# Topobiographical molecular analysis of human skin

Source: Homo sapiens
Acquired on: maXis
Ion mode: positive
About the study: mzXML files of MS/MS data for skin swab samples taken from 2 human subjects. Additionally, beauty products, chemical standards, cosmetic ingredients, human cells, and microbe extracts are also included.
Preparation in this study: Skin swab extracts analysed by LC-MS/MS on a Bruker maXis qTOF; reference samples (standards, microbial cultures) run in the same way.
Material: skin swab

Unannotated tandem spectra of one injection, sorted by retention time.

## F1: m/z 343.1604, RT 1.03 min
105.034:46;117.014:7;143.102:7;163.075:100;164.079:22;165.078:8;167.074:7;177.025:7;195.083:9;282.184:6;301.147:7;307.188:7;313.201:8;323.246:10;327.210:7;330.190:8;331.219:6;341.199:7

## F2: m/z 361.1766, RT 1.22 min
105.034:61;106.033:6;161.000:7;163.074:100;164.076:29;169.087:6;243.233:6;265.072:6;313.208:7;314.208:7;338.164:6;342.228:7;359.237:7

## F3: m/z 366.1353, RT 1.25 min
92.089:9;105.034:13;123.998:9;136.038:12;139.079:10;141.957:10;146.921:14;237.162:10;243.109:11;268.108:10;293.212:11;299.197:11;318.931:12;327.230:10;337.163:12;349.134:14;364.264:10;366.139:100

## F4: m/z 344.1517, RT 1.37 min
91.058:5;105.032:37;106.037:5;133.102:6;136.078:6;151.984:6;163.075:100;164.078:14;165.077:5;174.947:5;233.237:7;237.073:6;275.157:6;303.373:5;318.203:6;329.160:5;341.228:6

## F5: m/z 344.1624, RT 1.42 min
105.034:67;106.038:6;110.061:6;135.122:7;161.985:7;163.075:100;163.111:8;164.079:14;179.140:7;226.072:6;231.011:6;241.209:6;267.021:6;279.172:6;283.130:7;297.188:6;301.178:7;320.147:6

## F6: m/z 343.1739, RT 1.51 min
105.033:36;106.037:13;131.091:7;163.076:100;164.081:6;182.074:6;185.075:7;198.035:7;261.028:7;284.141:6;303.190:6;325.203:7;326.231:7;331.227:6

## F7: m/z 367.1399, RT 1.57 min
97.971:3;159.990:3;163.078:3;243.101:4;254.237:3;301.140:4;319.155:5;341.184:3;351.128:4;355.914:3;365.134:100;365.255:3;367.144:12

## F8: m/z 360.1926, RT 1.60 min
86.123:5;105.034:17;106.035:4;140.047:6;163.075:100;164.078:19;165.080:11;255.901:4;264.099:5;275.084:5

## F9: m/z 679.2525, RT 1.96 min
163.081:5;174.040:5;220.082:5;255.112:5;285.299:5;293.181:5;304.118:5;306.081:5;317.661:6;337.105:32;338.108:15;365.135:100;366.139:14;409.069:5;425.264:6;507.566:5;548.163:6;623.069:6

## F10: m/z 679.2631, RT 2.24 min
110.071:9;123.083:9;162.026:8;167.071:8;169.051:8;194.051:8;237.040:8;241.098:9;255.147:8;313.197:8;337.104:33;338.112:12;339.193:8;351.143:8;352.206:8;365.134:100;366.134:19;677.381:8

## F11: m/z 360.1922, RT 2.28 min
105.034:30;106.038:5;107.049:9;118.087:7;160.075:4;163.075:100;164.079:12;165.085:4;182.072:4;189.125:4;199.064:4;204.077:5;208.071:5;213.193:5;271.170:6;283.113:5;297.120:6;317.101:5

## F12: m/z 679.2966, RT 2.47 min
110.069:3;201.007:6;237.046:3;261.118:3;263.043:3;337.105:10;348.128:3;349.161:3;350.145:4;351.141:100;352.144:17;365.137:37;366.146:5;393.038:3;414.662:3;511.188:4;513.208:3;609.284:3

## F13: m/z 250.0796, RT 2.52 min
97.027:13;98.976:7;107.049:17;124.992:6;129.987:7;133.061:8;170.995:12;175.047:8;176.032:7;184.054:12;189.084:6;191.052:6;193.062:18;201.047:6;205.065:7;236.168:7;239.059:7;250.077:100

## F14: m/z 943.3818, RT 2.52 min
184.054:8;185.040:7;191.105:7;193.066:6;201.016:7;280.010:6;397.085:7;479.227:8;480.164:11;480.217:10;480.672:7;482.187:7;483.181:100;484.186:25;485.193:9;485.673:7;495.069:6;604.222:8

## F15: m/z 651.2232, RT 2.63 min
199.075:7;217.025:7;229.168:8;285.111:7;304.181:8;307.198:7;310.147:8;311.135:7;317.140:7;319.109:7;333.170:9;337.105:100;338.108:19;339.111:8;353.080:7;366.164:7;447.094:7;597.473:7

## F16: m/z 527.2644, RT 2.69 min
124.051:6;151.037:10;181.045:10;254.043:6;265.140:7;272.108:7;289.123:6;319.126:6;363.145:6;365.136:100;366.140:26;367.211:7;405.141:6;451.769:6;465.570:7;485.216:6;525.193:6;525.287:7

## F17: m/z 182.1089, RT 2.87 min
89.059:3;97.971:3;107.070:18;108.078:6;128.051:3;135.110:3;137.098:3;139.824:4;141.958:10;145.123:4;154.075:8;163.133:100;164.135:13;165.146:3;182.107:19

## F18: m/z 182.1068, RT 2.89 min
97.971:5;107.071:13;108.071:6;154.076:4;157.056:3;163.133:100;164.137:9;180.161:3;182.106:22

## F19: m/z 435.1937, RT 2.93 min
105.068:7;107.048:23;108.054:8;121.035:13;124.033:5;131.052:7;133.063:6;139.050:12;168.031:6;211.050:6;241.092:6;256.920:6;296.034:7;303.051:7;308.142:6;315.139:7;354.999:8;435.191:100

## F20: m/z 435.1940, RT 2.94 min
93.042:3;105.069:4;107.049:11;121.043:7;122.044:3;133.065:8;134.072:3;139.050:18;142.007:3;174.981:3;192.112:4;209.162:3;273.076:3;319.105:3;354.201:3;399.154:4;433.225:3;435.190:100

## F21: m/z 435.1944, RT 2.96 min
107.049:16;108.057:3;115.951:3;121.040:5;122.044:3;133.062:5;139.051:10;177.083:3;191.110:3;193.075:3;196.073:3;250.063:4;263.085:3;286.105:3;386.095:3;429.214:3;433.244:5;435.190:100

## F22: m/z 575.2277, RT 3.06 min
105.035:6;135.059:6;163.078:6;198.111:6;233.073:7;237.052:6;261.269:6;267.122:6;289.066:6;291.325:6;325.154:6;331.018:6;338.713:6;339.226:6;365.135:100;366.138:28;367.138:13;401.137:6

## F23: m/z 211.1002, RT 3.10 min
103.052:6;105.033:49;106.033:5;109.101:8;113.041:8;119.081:7;149.059:100;150.063:26;151.060:6;153.067:7;171.055:6;176.108:6;192.161:9;193.087:5;209.030:7

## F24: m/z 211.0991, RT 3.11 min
105.033:49;106.036:8;123.041:3;146.061:3;149.060:100;150.063:13;151.063:3

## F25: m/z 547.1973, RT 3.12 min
107.092:6;159.018:9;167.012:6;227.099:6;233.081:13;235.270:6;321.927:6;336.160:7;337.105:100;338.106:10;339.103:7;365.142:8;389.176:6;411.211:7;441.298:7;496.481:7;526.987:12;527.518:6

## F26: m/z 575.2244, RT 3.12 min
131.050:7;149.061:6;195.021:8;207.996:7;271.147:7;292.164:7;315.157:6;329.175:6;337.097:6;350.998:7;365.136:100;365.193:12;366.136:28;367.138:9;380.048:6;417.692:7;470.146:7;531.142:6

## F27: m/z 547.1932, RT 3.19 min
181.049:6;185.078:4;187.080:3;220.029:5;233.078:19;234.079:4;325.091:5;330.143:4;337.103:100;337.203:4;338.106:21;344.103:6;356.675:4;369.164:4;409.121:5;442.188:4;538.522:5;538.997:4

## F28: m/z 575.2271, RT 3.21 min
76.030:6;135.041:5;197.007:5;205.019:5;225.048:5;233.077:11;293.191:6;299.104:6;337.094:5;363.247:5;364.021:5;365.133:100;366.137:34;367.145:10;388.051:6;417.156:5;421.125:5;558.232:6

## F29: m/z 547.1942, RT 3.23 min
103.056:7;149.057:9;163.920:8;179.004:7;179.058:8;184.000:8;199.111:8;233.081:22;313.067:8;337.105:100;337.155:12;338.109:19;339.117:8;357.179:8;507.373:8;526.996:14;531.297:8;540.499:8

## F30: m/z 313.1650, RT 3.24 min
105.034:13;107.051:7;147.041:7;149.060:100;150.064:15;151.041:11;163.111:8;177.102:7;177.128:7;233.198:8;247.263:8;263.250:9;265.017:7;289.902:9;292.106:7;293.178:10;295.091:13;313.161:36

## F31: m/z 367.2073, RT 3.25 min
157.076:3;163.078:4;165.157:3;251.119:4;278.107:4;320.834:4;335.173:4;339.215:4;349.164:3;365.135:100;367.205:12

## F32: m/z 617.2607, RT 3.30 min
123.039:8;149.010:7;169.082:7;267.171:9;284.179:7;307.843:8;317.121:7;351.208:10;361.896:6;366.144:9;379.191:7;386.193:9;434.773:7;535.324:7;552.337:6;614.281:9;615.324:9;617.256:100

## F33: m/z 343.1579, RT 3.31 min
105.034:24;107.051:7;123.041:7;131.054:6;141.073:7;151.037:8;152.077:7;163.075:100;175.075:7;177.089:7;193.072:7;207.140:7;267.047:7;309.143:7;324.240:7;336.007:7;341.228:7;341.265:7

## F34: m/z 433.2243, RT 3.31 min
105.072:28;107.048:70;121.041:44;131.047:24;133.064:20;147.080:16;169.079:16;187.111:16;213.128:18;273.185:22;283.166:18;307.167:100;308.171:27;317.108:16;326.141:18;349.179:42;380.191:21;417.176:91

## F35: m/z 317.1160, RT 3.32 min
105.034:36;107.048:19;109.103:9;125.058:9;140.120:9;149.060:100;150.063:23;151.989:10;182.994:11;189.007:10;251.090:17;273.728:12;283.155:10;283.250:11;284.104:12;299.187:17;313.197:10;317.112:47

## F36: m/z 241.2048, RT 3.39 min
105.032:8;109.101:8;112.047:7;123.116:10;129.059:7;148.044:9;159.975:8;163.070:12;167.146:8;173.011:8;185.056:8;201.107:13;207.097:8;211.055:8;217.125:8;223.088:8;223.206:15;241.203:100

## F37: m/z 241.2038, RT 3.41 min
97.103:5;105.034:5;111.127:4;113.053:4;125.094:5;137.136:5;163.073:10;169.978:5;171.102:4;191.137:6;199.058:4;201.112:15;206.096:5;206.193:5;219.069:6;231.111:7;239.145:5;241.203:100

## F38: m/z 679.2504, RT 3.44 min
101.058:10;105.028:10;118.068:8;210.138:9;267.086:8;309.146:8;314.099:9;320.015:8;337.105:63;338.105:19;363.175:16;365.138:100;366.138:19;367.132:8;458.765:8;593.538:10;618.279:8;630.057:8

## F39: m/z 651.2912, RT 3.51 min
95.047:5;161.968:5;184.066:5;211.134:5;233.076:7;243.112:5;261.112:5;304.025:6;323.106:5;336.937:5;337.106:100;337.138:38;338.105:16;338.143:14;339.138:5;392.793:5;400.189:5;491.192:6

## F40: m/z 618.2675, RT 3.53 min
98.974:48;186.960:46;187.112:46;191.039:44;291.142:48;317.108:52;323.156:48;410.683:54;410.836:46;469.422:46;504.158:58;536.415:48;579.314:46;602.768:67;614.726:46;614.761:83;615.250:100;616.246:56

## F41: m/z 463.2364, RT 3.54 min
107.049:100;131.049:22;133.062:15;145.062:28;187.113:28;189.128:18;213.139:21;283.171:28;298.140:18;307.168:95;308.180:19;331.166:28;349.177:77;350.178:20;373.181:36;391.197:26;392.201:20;409.199:28

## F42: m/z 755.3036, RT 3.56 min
107.049:8;168.044:7;177.007:7;205.891:7;207.111:7;231.071:11;337.141:100;338.145:55;339.139:10;340.145:8;355.925:8;356.187:7;360.048:8;372.722:8;439.153:8;553.688:8;613.620:7;660.380:8

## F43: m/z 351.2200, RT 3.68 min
105.036:65;135.085:56;145.047:59;159.078:71;177.046:59;224.073:59;247.078:71;262.244:56;266.067:79;292.055:56;303.190:65;309.145:59;311.181:59;312.111:76;315.192:85;336.054:62;349.160:62;349.196:100

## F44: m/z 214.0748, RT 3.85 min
105.033:82;107.036:38;115.000:35;120.027:32;123.043:45;160.992:40;177.090:58;178.088:35;190.953:32;195.100:100;196.104:68;197.105:33;201.013:33;212.126:35;214.076:42

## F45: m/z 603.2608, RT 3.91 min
107.049:6;167.063:6;167.097:6;191.062:7;199.025:6;221.187:7;261.109:19;267.165:8;278.970:6;299.094:7;365.134:100;366.034:7;366.140:36;399.073:6;441.227:6;456.676:6;504.676:7;546.293:7

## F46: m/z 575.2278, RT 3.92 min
99.003:6;165.980:7;179.005:6;207.101:6;232.173:7;245.110:8;261.110:26;262.112:9;307.069:7;312.188:7;323.146:6;325.201:6;337.105:100;338.108:40;358.089:10;379.218:10;478.143:7;572.800:7

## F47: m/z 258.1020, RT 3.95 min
103.076:3;105.034:51;106.040:9;160.987:4;163.075:100;164.079:14;187.232:4;198.215:4;208.088:4;223.113:4;239.126:52;240.129:13;241.129:5;245.085:4;247.816:4;252.110:4;253.122:4;258.099:25

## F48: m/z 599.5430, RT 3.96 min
137.056:5;163.078:5;199.923:5;259.095:6;261.109:24;263.130:6;266.015:5;365.135:100;365.190:5;366.141:14;375.102:7;385.178:6;444.650:5;505.923:5;508.148:6;556.181:5;597.765:5;599.549:8

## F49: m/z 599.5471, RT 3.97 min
105.032:6;120.081:5;191.091:5;193.105:8;260.739:5;261.111:38;268.156:6;269.108:6;305.166:6;315.148:5;337.114:6;353.184:5;361.041:6;365.135:100;366.135:11;394.901:6;417.143:5;578.205:5

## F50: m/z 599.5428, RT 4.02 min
105.030:5;163.074:8;167.107:5;191.069:5;239.132:6;243.056:5;256.158:5;261.108:32;297.096:5;321.137:5;344.158:6;348.688:6;361.238:6;365.137:100;366.141:15;510.172:6;577.554:6;599.536:11

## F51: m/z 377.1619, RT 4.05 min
105.032:8;123.047:6;136.062:5;160.991:8;181.064:8;197.008:7;235.030:6;237.046:9;251.092:8;258.099:100;259.105:10;260.091:11;267.138:6;277.074:10;279.109:10;296.100:7;301.040:6;359.264:7

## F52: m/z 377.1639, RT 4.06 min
121.097:4;171.026:4;178.999:7;186.985:4;189.092:4;193.003:4;197.006:4;258.101:100;259.016:4;259.105:4;260.095:4;261.105:4;277.074:6;283.096:4;295.086:10;296.093:4;301.106:4;302.128:4

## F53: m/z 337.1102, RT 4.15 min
139.077:33;145.104:28;180.113:29;192.106:25;206.888:30;221.151:30;222.069:25;271.026:29;294.688:26;295.217:32;300.113:26;305.135:26;311.188:26;314.049:28;315.161:28;328.184:26;335.171:45;335.218:100

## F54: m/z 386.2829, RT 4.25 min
109.076:7;121.064:7;125.132:7;182.094:18;183.087:9;227.054:7;230.075:7;242.143:7;256.238:7;259.107:7;262.163:8;274.082:8;287.206:9;323.214:8;326.188:7;343.303:7;349.268:10;386.280:100

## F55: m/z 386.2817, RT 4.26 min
95.050:8;105.036:8;109.078:13;133.013:9;146.981:8;149.044:8;161.108:9;163.037:9;182.091:13;185.156:11;188.074:8;251.171:8;271.192:9;303.192:9;339.120:8;340.279:9;355.116:8;386.279:100

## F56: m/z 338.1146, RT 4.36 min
108.049:72;135.080:56;160.987:61;161.134:58;163.124:61;164.075:64;167.074:61;173.131:58;183.100:58;209.070:58;261.954:83;285.729:69;290.183:69;297.137:69;299.307:64;316.114:69;321.215:61;331.217:100

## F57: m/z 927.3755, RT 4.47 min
202.057:8;243.052:13;247.922:11;322.935:8;349.037:16;455.928:8;475.065:20;565.973:10;566.985:8;677.966:9;782.639:9;789.998:8;790.992:15;791.983:10;922.018:12;923.009:100;924.013:35;925.012:10

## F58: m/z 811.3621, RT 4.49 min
145.051:12;147.082:10;163.064:10;233.028:100;234.032:14;243.049:27;255.230:11;261.063:10;293.198:9;359.060:59;360.065:21;377.071:30;378.081:14;399.243:9;503.103:14;504.111:16;521.114:22;539.121:19

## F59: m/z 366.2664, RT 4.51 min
110.071:15;131.082:14;158.086:16;159.088:18;177.059:16;200.007:16;213.141:16;228.194:16;243.097:33;286.125:17;287.145:16;331.177:15;345.188:18;348.251:38;349.212:17;349.258:23;364.260:17;366.263:100

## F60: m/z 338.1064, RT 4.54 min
107.084:14;109.091:16;117.001:15;121.031:13;142.973:13;147.867:16;222.081:13;257.107:13;295.081:13;299.175:17;313.081:13;313.208:15;318.143:13;329.211:15;336.266:17;338.109:100

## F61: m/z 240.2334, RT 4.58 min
105.032:17;121.099:5;150.131:5;154.131:6;163.075:29;164.085:5;183.173:5;199.055:5;200.027:6;200.996:5;203.172:5;218.125:5;238.174:5;240.231:100

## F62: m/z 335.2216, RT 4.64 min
91.050:11;109.099:13;131.073:12;147.111:12;149.063:25;150.067:18;151.061:12;184.073:12;187.229:12;197.007:15;201.170:14;202.934:14;213.042:14;235.096:11;311.188:12;316.281:35;333.203:17;335.219:100

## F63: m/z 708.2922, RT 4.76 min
151.083:8;217.045:10;277.073:9;298.084:8;327.129:9;333.206:10;337.110:10;365.135:100;366.139:47;391.250:9;424.199:9;490.197:9;543.777:9;549.313:9;555.571:9;590.766:9;679.867:10;708.295:9

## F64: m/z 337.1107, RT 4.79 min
105.072:23;155.044:17;167.068:21;223.080:20;249.032:19;265.185:21;269.177:19;293.178:21;295.091:20;299.139:20;300.161:18;311.146:22;312.188:23;313.187:21;315.076:23;316.282:38;328.187:18;335.219:100

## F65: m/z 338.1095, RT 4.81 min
107.051:20;147.099:20;150.061:16;169.089:19;232.079:22;247.097:18;270.084:20;278.166:20;301.171:17;311.188:16;313.147:16;317.208:19;319.187:17;322.203:19;330.211:20;335.222:18;336.221:90;338.107:100

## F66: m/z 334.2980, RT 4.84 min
105.035:27;106.035:11;109.099:10;119.090:10;149.060:100;150.062:10;204.120:13;214.915:11;220.129:11;250.150:10;288.229:10;293.166:11;298.272:19;316.280:55;317.291:15;332.223:11;332.318:15;334.298:84

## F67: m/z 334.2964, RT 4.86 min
105.032:21;149.060:86;150.062:28;151.064:12;155.101:11;173.118:12;175.112:12;211.845:11;223.134:11;303.096:11;314.056:12;315.153:11;315.217:11;316.285:29;330.233:11;332.238:15;332.317:62;334.293:100

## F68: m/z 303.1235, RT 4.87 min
106.049:8;119.079:7;149.027:7;151.156:7;197.200:7;226.255:7;230.027:7;238.249:10;250.251:9;251.234:17;256.260:16;267.226:7;268.261:68;269.265:20;286.272:100;287.279:15;291.233:8;303.122:9

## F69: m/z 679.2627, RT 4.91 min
133.063:7;138.068:8;229.936:8;249.042:7;288.147:8;289.143:8;337.105:49;339.105:8;351.199:7;365.137:100;366.141:17;374.894:7;389.051:7;410.288:7;570.119:9;578.664:7;663.290:8;664.330:7

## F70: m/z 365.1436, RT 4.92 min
121.092:9;151.093:10;187.148:10;243.099:12;280.188:10;285.779:10;296.199:9;299.189:16;303.249:10;314.074:13;317.202:15;319.229:10;323.103:10;347.101:9;347.197:10;348.254:100;349.256:23;357.111:10

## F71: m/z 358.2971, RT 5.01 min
105.033:17;106.037:3;130.078:3;144.984:4;145.095:3;149.094:3;163.075:100;164.078:8;179.089:3;197.191:3;243.097:3;244.049:3;269.144:3;299.220:16;300.226:5;344.302:3;356.285:5;358.294:67

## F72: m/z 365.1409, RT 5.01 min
163.070:37;169.139:45;170.082:47;179.012:38;182.020:38;185.861:33;192.131:42;212.126:33;215.776:33;223.244:37;229.084:33;243.098:38;287.058:45;301.171:35;311.149:40;317.192:37;330.237:35;348.255:100

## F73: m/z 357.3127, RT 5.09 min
105.033:27;113.962:8;119.010:9;145.109:10;147.113:16;163.075:100;189.046:7;215.029:7;233.083:9;249.186:9;279.162:9;284.939:9;294.280:8;297.206:7;319.194:9;355.190:7;355.258:8;355.287:11

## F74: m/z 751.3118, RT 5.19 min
113.977:3;137.135:3;141.073:3;159.081:3;234.963:4;260.091:4;298.805:3;303.109:3;337.103:12;338.110:3;376.181:3;377.181:4;437.193:100;438.193:27;439.204:6;478.148:3;509.580:4;693.258:3
